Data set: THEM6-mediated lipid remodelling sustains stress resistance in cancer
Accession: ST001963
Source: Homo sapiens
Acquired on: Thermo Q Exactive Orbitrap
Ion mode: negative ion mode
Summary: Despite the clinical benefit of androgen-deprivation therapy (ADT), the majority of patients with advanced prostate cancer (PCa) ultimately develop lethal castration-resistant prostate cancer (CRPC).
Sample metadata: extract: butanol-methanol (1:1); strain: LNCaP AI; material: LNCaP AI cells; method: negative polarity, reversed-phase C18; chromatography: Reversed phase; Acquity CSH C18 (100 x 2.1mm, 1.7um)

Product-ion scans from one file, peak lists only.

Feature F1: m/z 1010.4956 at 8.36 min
78.9586 33
96.9695 100
176.9359 18
194.9464 17
227.0894 7
300.7788 8
403.0009 8
439.2511 10
554.3690 8
654.5593 9
717.1954 9
778.3079 10
865.5703 9

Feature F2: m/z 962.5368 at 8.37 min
70.9393 7
78.9587 37
96.9699 100
121.8424 8
176.9367 17
306.6865 10
419.9223 8
426.2617 9
885.7825 9

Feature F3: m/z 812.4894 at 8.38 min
78.9587 12
96.9696 9
152.9961 15
253.2172 26
255.2336 37
279.2333 100
281.2489 20
283.2640 33
303.2331 86
305.2479 13
419.2576 13
437.2693 4
466.3311 15
714.5130 29
725.5164 8
752.5623 34

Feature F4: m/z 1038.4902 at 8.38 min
78.9586 17
96.9697 100
106.8612 10
122.1344 12
194.9467 26
262.0793 10
274.1958 11
280.7051 12
356.8201 12
739.5999 11

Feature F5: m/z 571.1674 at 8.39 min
473.1897 100
474.1908 6
491.1977 5

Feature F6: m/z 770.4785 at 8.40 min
78.9588 14
227.2016 38
253.2174 100
281.2487 18
375.2293 5
403.2616 14
672.5002 26

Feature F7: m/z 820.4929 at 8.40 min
70.8765 4
188.1653 4
277.2166 5
303.2335 100
305.2498 6
313.9070 4
433.6888 5
436.2830 15
443.6919 4
722.5163 24

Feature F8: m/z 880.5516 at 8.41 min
78.9587 16
79.9841 7
84.9739 7
96.9695 100
155.0042 6
293.7507 7
294.8667 7
305.2502 10
462.4806 8
522.5261 8
522.6030 8
753.6935 9

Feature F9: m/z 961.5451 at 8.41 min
78.9587 5
96.9601 37
152.9956 5
223.0010 6
241.0124 28
260.9669 4
281.2491 37
283.2639 45
419.2565 7
863.5693 100
864.5707 5

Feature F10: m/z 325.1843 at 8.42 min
67.0390 1
91.0081 1
183.0124 4
198.8683 1
283.2513 1
315.0512 1
325.1846 100

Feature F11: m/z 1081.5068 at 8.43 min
152.9961 4
241.0120 17
281.2497 16
283.2645 17
419.2561 5
581.3024 7
863.5712 100

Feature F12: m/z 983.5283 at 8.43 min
78.9586 4
152.9961 9
222.8954 5
223.0022 5
241.0121 29
281.2485 27
283.2642 39
419.2560 6
497.2939 5
581.3105 7
637.0663 5
689.0577 5
863.5704 100

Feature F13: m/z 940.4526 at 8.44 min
78.9587 13
96.9698 27
198.9184 14
216.9285 4
259.2426 7
303.2335 100
436.2840 14
722.5161 41
842.4715 21

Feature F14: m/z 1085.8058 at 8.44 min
78.9587 17
92.0609 8
96.9698 8
152.9960 11
216.9294 20
281.2487 63
283.2641 38
463.2466 78
1085.8066 100

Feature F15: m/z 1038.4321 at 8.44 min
74.9455 11
78.9584 12
86.0487 7
90.0768 8
96.9696 56
197.9903 10
198.9178 51
199.1126 10
216.9285 47
303.2340 100
722.5174 42
782.7610 12
842.4779 44

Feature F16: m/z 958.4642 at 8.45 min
91.0913 15
96.9694 21
279.2332 94
281.2485 41
362.7091 22
364.9872 20
440.7028 21
740.5237 100
896.7445 23

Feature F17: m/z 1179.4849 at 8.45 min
82.9273 6
90.9822 8
103.0336 7
119.8942 7
165.9780 7
168.8362 7
281.2474 9
484.1550 9
506.8183 9
536.0669 9
863.5651 100
1136.8240 9

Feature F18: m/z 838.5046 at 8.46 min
78.9587 24
96.9697 15
152.9961 46
253.2174 11
255.2338 14
279.2331 100
281.2490 37
283.2645 77
303.2332 27
305.2483 28
331.2630 24
419.2567 27
437.2654 5
740.5264 27
751.5323 27
778.5754 8

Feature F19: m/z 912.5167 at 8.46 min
78.9588 23
96.9698 100
176.9363 19
194.9467 15

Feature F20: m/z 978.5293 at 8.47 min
78.9587 28
96.9696 100
176.9361 18
194.9467 10

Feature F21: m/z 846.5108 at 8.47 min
140.0116 5
259.2430 4
285.2598 5
303.2336 63
329.2491 100
330.2527 4
418.2749 9
436.2818 15
462.2991 10
748.5328 47

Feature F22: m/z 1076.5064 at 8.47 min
78.9588 31
96.9697 100
176.9360 19
194.9470 23
880.5555 14

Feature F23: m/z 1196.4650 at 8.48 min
96.9695 39
151.8516 6
198.9184 57
205.2248 6
216.9282 100
343.8654 6
473.0808 7
929.8751 7

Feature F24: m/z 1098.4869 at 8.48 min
78.9586 31
82.8886 6
96.9697 55
148.0461 7
198.9178 71
216.9285 100
351.1597 7
558.5141 8

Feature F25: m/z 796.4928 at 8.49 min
78.9589 4
253.2175 100
254.2216 5
462.3021 4
698.5113 22

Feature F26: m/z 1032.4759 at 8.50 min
78.9587 17
96.9697 69
179.0430 19
198.9180 58
216.9288 100
304.1438 14
318.3544 15
621.3885 16
743.2454 19
846.3560 17
902.6660 17

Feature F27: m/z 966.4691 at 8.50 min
78.9588 14
96.9698 88
227.7787 12
303.2330 93
329.2484 88
414.1777 13
417.8311 15
748.5299 100
868.4868 21
959.8670 17

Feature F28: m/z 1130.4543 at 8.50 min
78.9588 21
96.9699 24
177.0614 12
198.9179 30
216.9281 100
269.9012 12
278.1312 11
314.1402 13
410.8856 15
419.0510 14
458.1756 14
458.7555 13
624.2515 13
949.0115 16

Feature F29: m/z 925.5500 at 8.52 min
78.9588 22
96.9696 100
176.9362 9
715.5814 11
827.5707 14

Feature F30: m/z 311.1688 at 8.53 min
74.8972 1
133.9182 1
183.0126 2
311.1692 100

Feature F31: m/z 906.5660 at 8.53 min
78.9588 27
96.9696 100

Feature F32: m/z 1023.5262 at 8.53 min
78.9588 30
96.9696 100
176.9352 7
194.9465 11
440.8657 5
715.5825 9
759.3151 5
811.0696 6
827.5715 48
876.8227 5

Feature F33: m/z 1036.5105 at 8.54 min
78.9585 36
96.9695 100
176.9366 26
194.9469 29
219.1989 5
319.1903 5
442.5419 5
487.8650 6
827.7322 7
921.7292 7

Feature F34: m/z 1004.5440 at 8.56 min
78.9588 34
96.9696 100
176.9365 23
194.9464 11

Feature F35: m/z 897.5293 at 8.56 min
96.9600 6
152.9959 5
283.2638 34
305.2487 100
799.5532 60

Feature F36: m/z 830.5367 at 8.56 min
78.9588 25
96.9696 100
255.2340 6

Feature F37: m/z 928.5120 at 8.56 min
78.9588 21
96.9697 100
176.9362 18
194.9471 11

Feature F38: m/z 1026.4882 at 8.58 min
78.9587 32
96.9697 100
176.9363 26
194.9465 26
830.5396 15

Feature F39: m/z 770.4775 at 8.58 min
253.2175 100
254.2220 4
436.2829 7
672.4997 21

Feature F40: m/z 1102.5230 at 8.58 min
78.9588 25
96.9696 100
176.9362 7
181.9487 5
194.9471 17
906.5709 19
929.4692 4
